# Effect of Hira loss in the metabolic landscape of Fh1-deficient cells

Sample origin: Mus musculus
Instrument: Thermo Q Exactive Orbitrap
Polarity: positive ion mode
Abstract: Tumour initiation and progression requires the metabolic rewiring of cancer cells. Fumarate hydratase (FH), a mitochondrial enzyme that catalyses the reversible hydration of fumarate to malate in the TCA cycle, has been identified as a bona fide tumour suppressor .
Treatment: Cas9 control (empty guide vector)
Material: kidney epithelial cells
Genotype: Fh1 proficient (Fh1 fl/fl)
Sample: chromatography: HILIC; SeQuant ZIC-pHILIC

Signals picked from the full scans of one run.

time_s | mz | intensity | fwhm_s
408 | 401.247 | 7.2e5 | 59
408 | 212.126 | 3.4e5 | 27
408 | 398.195 | 2.3e5 | 10
409 | 446.167 | 5.1e5 | 25
409 | 147.076 | 3.7e5 | 15
409 | 388.196 | 3.2e5 | 17
409 | 169.097 | 3.1e5 | 51
409 | 105.074 | 3.1e5 | 8
409 | 578.273 | 2.7e5 | 35
409 | 212.066 | 2.7e5 | 12
409 | 199.180 | 2.3e5 | 28
409 | 596.090 | 2.2e5 | 12
411 | 119.049 | 2.2e6 | 8
411 | 212.078 | 7.0e5 | 27
411 | 339.620 | 6.0e5 | 17
411 | 336.146 | 3.7e5 | 7
411 | 461.138 | 2.7e5 | 29
411 | 216.094 | 2.7e5 | 16
411 | 395.163 | 2.4e5 | 20
411 | 94.065 | 2.2e5 | 7
412 | 90.091 | 2.1e6 | 51
412 | 147.044 | 2.0e6 | 10
412 | 386.146 | 3.3e5 | 13
412 | 249.184 | 2.5e5 | 16
412 | 220.182 | 2.3e5 | 8
413 | 79.021 | 2.4e6 | 21
413 | 564.290 | 7.0e5 | 18
413 | 195.088 | 7.0e5 | 52
413 | 248.124 | 3.0e5 | 37
413 | 225.123 | 2.7e5 | 14
413 | 212.177 | 2.4e5 | 32
413 | 275.258 | 2.3e5 | 16
414 | 396.168 | 5.3e5 | 22
414 | 204.087 | 4.7e5 | 16
414 | 203.052 | 4.6e5 | 14
414 | 422.184 | 4.1e5 | 60
414 | 400.144 | 3.6e5 | 10
415 | 180.086 | 1.2e6 | 17
415 | 336.180 | 4.8e5 | 59
415 | 129.066 | 4.2e5 | 22
